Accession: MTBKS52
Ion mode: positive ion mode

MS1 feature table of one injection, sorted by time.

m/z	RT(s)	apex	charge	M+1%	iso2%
186.956	169	2.4e1	-	-	-
111.985	169	1.5e1	-	-	-
259.037	171	7.2e1	-	-	-
132.099	171	3.2e1	-	-	-
128.951	174	4.3e1	-	-	-
235.141	174	4.2e1	-	-	-
145.929	175	1.4e1	-	-	-
243.127	176	7.0e1	-	-	-
229.152	176	2.0e1	-	-	-
342.203	177	4.5e1	-	-	-
135.099	177	4.3e1	-	-	-
186.953	178	3.0e1	-	-	-
358.191	179	1.1e1	-	-	-
229.154	179	3.1e1	-	-	-
115.964	180	1.6e1	-	-	-
235.053	180	2.1e1	-	-	-
113.963	182	5.7e1	-	-	-
373.238	182	1.7e1	-	-	-
145.926	185	1.8e1	-	-	-
253.116	186	6.2e1	-	-	-
149.043	186	1.1e1	-	-	-
128.952	188	4.6e1	-	-	-
116.066	188	1.6e1	-	-	-
113.962	189	5.8e1	-	-	-
141.958	190	4.6e1	-	-	-
111.018	190	2.1e1	-	-	-
128.949	193	4.2e1	-	-	-
186.954	193	2.7e1	-	-	-
353.080	194	5.1e1	-	-	-
165.054	194	2.3e1	-	-	-
483.034	194	3.7e1	-	-	-
484.044	194	1.4e1	-	-	-
743.187	196	1.5e1	-	-	-
141.955	196	5.0e1	-	-	-
563.249	196	1.5e1	-	-	-
115.961	196	1.2e1	-	-	-
158.001	197	1.4e1	-	-	-
111.984	197	1.1e1	-	-	-
338.086	198	3.7e1	-	-	-
145.920	198	1.2e1	-	-	-
141.959	200	3.6e1	-	-	-
261.135	200	5.7e1	-	-	-
114.969	200	1.3e1	-	-	-
757.198	201	5.9e1	-	-	-
186.950	201	2.9e1	-	-	-
227.163	201	2.2e1	-	-	-
209.149	202	2.8e1	-	-	-
568.284	202	1.9e1	-	-	-
418.222	202	1.3e1	-	-	-
112.014	202	1.2e1	-	-	-
114.089	203	1.9e1	-	-	-
571.245	205	1.8e1	-	-	-
141.956	205	3.1e1	-	-	-
395.128	206	1.1e1	-	-	-
147.039	208	3.3e1	-	-	-
279.133	209	5.6e1	-	-	-
114.079	210	1.1e1	-	-	-
141.957	210	3.7e1	-	-	-
186.952	211	3.7e1	-	-	-
114.967	211	1.4e1	-	-	-
158.004	211	1.2e1	-	-	-
113.962	212	5.0e1	-	-	-
130.964	213	5.8e1	-	-	-
117.089	214	2.8e1	-	-	-
115.962	214	1.3e1	-	-	-
377.163	215	2.0e1	-	-	-
157.994	215	1.2e1	-	-	-
186.955	216	3.3e1	-	-	-
564.122	217	4.2e1	-	-	-
635.064	217	3.4e1	-	-	-
338.540	217	3.2e1	-	-	-
629.124	217	1.3e1	-	-	-
634.052	217	4.6e1	-	-	-
439.184	218	1.8e1	-	-	-
457.104	219	1.3e1	-	-	-
111.981	219	1.9e1	-	-	-
141.957	221	3.8e1	-	-	-
147.042	222	3.6e1	-	-	-
280.076	222	1.9e1	-	-	-
130.964	223	6.3e1	-	-	-
115.963	223	1.4e1	-	-	-
401.154	223	6.2e1	-	-	-
243.043	223	3.2e1	-	-	-
128.949	224	5.9e1	-	-	-
437.185	224	3.6e1	-	-	-
186.955	224	3.1e1	-	-	-
743.182	228	2.6e1	-	-	-
683.052	228	1.4e1	-	-	-
597.133	229	5.2e1	-	-	-
681.050	229	4.5e1	-	-	-
579.113	229	7.3e1	-	-	-
186.954	229	2.4e1	-	-	-
406.160	229	2.2e1	-	-	-
598.125	229	2.0e1	-	-	-
579.125	230	7.1e1	-	-	-
608.088	230	4.3e1	-	-	-
318.027	230	1.8e1	-	-	-
728.192	231	3.0e1	-	-	-
111.016	231	3.0e1	-	-	-
614.123	231	3.2e1	-	-	-
634.040	232	6.4e1	-	-	-
1216.185	232	2.6e1	-	-	-
635.061	232	4.6e1	-	-	-
604.112	232	2.7e1	-	-	-
423.149	232	1.4e1	-	-	-
189.123	233	2.2e1	-	-	-
341.133	233	2.1e1	-	-	-
601.095	233	1.8e1	-	-	-
1129.284	234	6.0e1	-	-	-
548.127	234	4.9e1	-	-	-
588.130	234	2.1e1	-	-	-
445.101	234	1.5e1	-	-	-
215.071	234	1.5e1	-	-	-
625.141	235	3.5e1	-	-	-
1786.463	235	1.4e1	-	-	-
458.212	235	5.8e1	-	-	-
662.064	235	2.1e1	-	-	-
615.145	236	6.9e1	-	-	-
614.577	236	3.2e1	-	-	-
611.395	236	3.0e1	-	-	-
1885.343	236	2.9e1	-	-	-
628.133	236	2.1e1	-	-	-
333.534	236	1.4e1	-	-	-
627.144	236	6.9e1	-	-	-
667.071	236	6.0e1	-	-	-
754.052	236	2.0e1	-	-	-
515.129	237	5.9e1	-	-	-
447.082	237	5.0e1	-	-	-
128.948	237	3.6e1	-	-	-
461.248	237	1.1e1	-	-	-
787.171	238	3.7e1	-	-	-
640.269	238	2.9e1	-	-	-
157.999	238	1.3e1	-	-	-
177.049	239	1.7e1	-	-	-
115.963	239	1.6e1	-	-	-
110.013	239	1.3e1	-	-	-
113.962	240	4.9e1	-	-	-
130.967	240	4.3e1	-	-	-
652.783	242	7.4e1	-	-	-
127.072	242	2.5e1	-	-	-
503.266	242	1.6e1	-	-	-
653.796	243	3.6e1	-	-	-
388.038	243	3.1e1	-	-	-
155.064	243	2.5e1	-	-	-
157.998	243	1.5e1	-	-	-
437.203	243	1.4e1	-	-	-
111.979	243	1.4e1	-	-	-
432.253	243	1.7e1	-	-	-
330.541	243	1.2e1	-	-	-
588.122	244	2.1e1	-	-	-
169.972	244	1.2e1	-	-	-
587.127	244	7.3e1	-	-	-
548.123	244	1.8e1	-	-	-
728.185	245	3.9e1	-	-	-
613.148	245	1.8e1	-	-	-
677.125	246	4.6e1	-	-	-
1406.137	246	2.9e1	-	-	-
111.980	247	1.4e1	-	-	-
322.173	247	5.6e1	-	-	-
151.035	248	4.8e1	-	-	-
465.103	248	2.5e1	-	-	-
169.049	248	2.4e1	-	-	-
503.027	248	1.8e1	-	-	-
691.299	249	3.2e1	3	80	-
581.147	249	1.8e1	-	-	-
597.148	249	1.3e1	-	-	-
159.093	249	3.2e1	-	-	-
128.950	250	4.3e1	-	-	-
1151.262	250	4.4e1	-	-	-
603.081	250	2.2e1	-	-	-
112.010	250	1.5e1	-	-	-
610.258	251	3.5e1	-	-	-
330.548	251	3.2e1	-	-	-
618.533	251	1.3e1	-	-	-
303.138	251	2.5e1	-	-	-
114.967	251	1.3e1	-	-	-
111.016	252	3.0e1	-	-	-
612.146	252	1.9e1	-	-	-
157.997	252	1.9e1	-	-	-
177.107	252	2.0e1	-	-	-
199.054	252	1.6e1	-	-	-
757.194	253	2.5e1	-	-	-
611.149	255	5.1e1	-	-	-
111.979	255	1.1e1	-	-	-
115.963	256	1.4e1	-	-	-
1784.466	257	5.6e1	-	-	-
618.148	257	4.6e1	-	-	-
1837.339	257	4.5e1	-	-	-
529.029	257	3.9e1	-	-	-
945.627	257	2.1e1	-	-	-
1189.295	258	5.8e1	-	-	-
651.075	258	4.3e1	-	-	-
1060.487	258	3.9e1	-	-	-
643.143	258	1.4e1	-	-	-
650.080	258	6.8e1	-	-	-
633.107	258	3.6e1	-	-	-
647.075	258	1.6e1	-	-	-
450.203	258	1.4e1	-	-	-
945.110	259	1.4e1	-	-	-
593.123	260	1.9e1	-	-	-
611.158	260	3.7e1	-	-	-
666.206	260	2.7e1	-	-	-
359.225	261	1.3e1	-	-	-
113.961	261	4.8e1	-	-	-
186.952	261	3.2e1	-	-	-
114.966	261	1.4e1	-	-	-
117.933	262	1.3e1	-	-	-
741.188	262	5.1e1	-	-	-
612.146	262	2.0e1	-	-	-
112.012	262	1.6e1	-	-	-
130.964	263	6.0e1	-	-	-
171.988	263	1.3e1	-	-	-
811.096	263	7.3e1	-	-	-
179.066	263	7.2e1	-	-	-
105.032	263	3.5e1	-	-	-
756.180	264	7.2e1	-	-	-
1513.347	264	3.7e1	-	-	-
518.217	264	2.2e1	-	-	-
147.041	264	1.5e1	-	-	-
771.185	264	4.4e1	-	-	-
1382.346	265	4.3e1	-	-	-
1271.301	265	5.7e1	-	-	-
626.411	265	5.2e1	-	-	-
819.182	266	6.0e1	-	-	-
627.747	266	5.4e1	-	-	-
625.409	266	4.1e1	-	-	-
1250.315	266	3.2e1	-	-	-
657.154	266	2.6e1	-	-	-
559.041	266	2.6e1	-	-	-
1926.392	266	2.4e1	-	-	-
681.114	266	7.0e1	-	-	-
801.172	266	4.5e1	-	-	-
219.094	266	2.8e1	-	-	-
561.034	266	1.4e1	-	-	-
649.127	267	2.5e1	-	-	-
580.151	267	2.1e1	-	-	-
810.174	267	1.6e1	-	-	-
804.081	267	1.4e1	-	-	-
115.959	267	1.2e1	-	-	-
805.083	267	1.2e1	-	-	-
346.231	268	1.7e1	-	-	-
235.178	268	2.2e1	-	-	-
128.948	269	5.1e1	-	-	-
737.071	269	3.3e1	-	-	-
737.395	269	3.1e1	-	-	-
611.145	269	2.8e1	-	-	-
736.725	269	2.8e1	-	-	-
110.014	269	1.2e1	-	-	-
157.999	269	1.2e1	-	-	-
483.233	270	7.0e1	-	-	-
801.210	271	7.0e1	1	49	-
514.895	271	1.9e1	-	-	-
738.085	271	1.2e1	-	-	-
112.956	271	1.2e1	-	-	-
112.014	272	2.0e1	-	-	-
579.159	272	5.9e1	-	-	-
715.117	272	4.6e1	-	-	-
115.958	273	1.3e1	-	-	-
128.950	273	4.9e1	-	-	-
637.158	274	1.7e1	-	-	-
632.312	274	1.7e1	-	-	-
609.167	275	5.2e1	-	-	-
100.503	275	1.2e1	-	-	-
788.196	276	3.5e1	-	-	-
186.952	276	3.2e1	-	-	-
113.962	277	5.5e1	-	-	-
111.985	277	1.7e1	-	-	-
159.957	277	1.1e1	-	-	-
363.131	277	2.2e1	-	-	-
163.129	278	5.8e1	-	-	-
115.961	278	1.3e1	-	-	-
580.273	279	1.7e1	-	-	-
669.156	279	5.4e1	-	-	-
559.153	279	2.6e1	-	-	-
543.170	280	7.6e1	-	-	-
358.133	280	7.0e1	-	-	-
137.057	280	3.2e1	-	-	-
193.085	280	1.9e1	-	-	-
433.110	280	1.2e1	-	-	-
596.148	281	4.1e1	-	-	-
789.195	281	2.9e1	-	-	-
597.127	281	1.9e1	-	-	-
165.049	282	4.9e1	-	-	-
332.152	282	1.7e1	-	-	-
756.175	282	1.3e1	-	-	-
303.041	282	3.1e1	-	-	-
115.965	282	1.4e1	-	-	-
110.017	282	1.3e1	-	-	-
577.131	283	3.7e1	-	-	-
128.948	284	5.0e1	-	-	-
111.977	284	1.9e1	-	-	-
735.883	285	2.1e1	-	-	-
577.144	286	5.1e1	1	32	-
344.250	286	2.3e1	-	-	-
186.955	287	3.7e1	-	-	-
112.954	288	2.1e1	-	-	-
112.014	288	1.8e1	-	-	-
141.956	289	4.6e1	-	-	-
596.162	289	2.1e1	-	-	-
207.060	289	2.5e1	-	-	-
100.504	289	1.2e1	-	-	-
115.960	290	1.3e1	-	-	-
145.930	290	1.1e1	-	-	-
855.129	291	6.4e1	-	-	-
165.051	291	3.0e1	-	-	-
854.120	292	5.1e1	-	-	-
428.067	292	2.5e1	-	-	-
815.189	292	2.3e1	-	-	-
398.052	292	1.8e1	-	-	-
814.151	292	1.2e1	-	-	-
1564.313	292	3.5e1	-	-	-
744.853	292	2.3e1	-	-	-
1624.324	292	1.9e1	1	136	47
740.202	292	1.4e1	-	-	-
1594.344	293	5.2e1	-	-	-
763.162	293	5.1e1	1	49	-
797.647	293	3.6e1	-	-	-
413.062	293	3.6e1	-	-	-
783.148	293	2.8e1	-	-	-
649.076	293	2.4e1	-	-	-
1595.299	293	4.6e1	1	69	-
648.057	293	3.4e1	-	-	-
649.064	293	3.3e1	-	-	-
413.559	293	1.8e1	-	-	-
770.176	294	4.3e1	-	-	-
385.127	294	5.6e1	-	-	-
625.166	294	3.5e1	-	-	-
112.958	294	1.5e1	-	-	-
657.192	295	2.7e1	-	-	-
509.111	295	4.8e1	-	-	-
186.951	296	4.2e1	-	-	-
577.150	297	4.3e1	-	-	-
567.160	297	4.7e1	-	-	-
581.134	298	1.8e1	-	-	-
111.980	298	2.2e1	-	-	-
182.185	299	5.0e1	-	-	-
115.965	299	1.6e1	-	-	-
159.964	299	1.3e1	-	-	-
169.976	299	1.4e1	-	-	-
186.956	300	4.1e1	-	-	-
801.203	301	2.5e1	-	-	-
111.984	301	2.0e1	-	-	-
157.998	301	1.3e1	-	-	-
128.952	301	5.1e1	-	-	-
510.229	302	3.7e1	-	-	-
110.015	302	1.6e1	-	-	-
209.145	302	1.2e1	-	-	-
609.168	303	6.4e1	-	-	-
594.257	304	3.0e1	-	-	-
348.070	305	1.8e1	-	-	-
159.960	305	1.3e1	-	-	-
171.987	306	1.2e1	-	-	-
186.956	306	3.8e1	-	-	-
171.994	306	1.4e1	-	-	-
177.054	306	1.2e1	-	-	-
163.058	307	2.6e1	-	-	-
378.235	307	1.7e1	-	-	-
145.924	307	1.5e1	-	-	-
169.971	307	1.4e1	-	-	-
103.036	307	1.4e1	-	-	-
442.221	307	3.7e1	-	-	-
114.969	307	1.3e1	-	-	-
595.153	308	4.8e1	-	-	-
127.037	308	2.5e1	-	-	-
318.020	308	1.8e1	-	-	-
764.185	308	1.2e1	-	-	-
552.241	308	1.2e1	-	-	-
393.193	309	3.4e1	-	-	-
154.987	309	1.9e1	-	-	-
112.957	310	1.7e1	-	-	-
824.105	310	1.4e1	-	-	-
773.197	311	6.8e1	1	22	-
171.982	311	1.1e1	-	-	-
588.301	311	4.6e1	-	-	-
112.954	312	1.1e1	-	-	-
112.013	313	2.2e1	-	-	-
357.125	313	2.1e1	-	-	-
186.954	314	4.1e1	-	-	-
209.145	314	2.5e1	-	-	-
801.230	314	2.3e1	-	-	-
145.928	315	1.8e1	-	-	-
105.032	315	3.5e1	-	-	-
114.967	315	1.5e1	-	-	-
100.507	315	1.4e1	-	-	-
263.971	316	2.4e1	-	-	-
891.154	316	4.6e1	-	-	-
401.136	317	1.7e1	-	-	-
169.976	317	1.2e1	-	-	-
1007.224	318	3.2e1	-	-	-
509.123	318	1.7e1	-	-	-
829.159	318	7.5e1	-	-	-
522.243	318	4.3e1	-	-	-
633.063	318	3.2e1	-	-	-
757.185	318	3.1e1	1	45	-
588.072	319	7.1e1	-	-	-
525.116	319	4.1e1	-	-	-
590.059	319	3.4e1	-	-	-
830.180	319	3.2e1	-	-	-
546.033	319	2.1e1	-	-	-
592.045	319	5.4e1	1	51	-
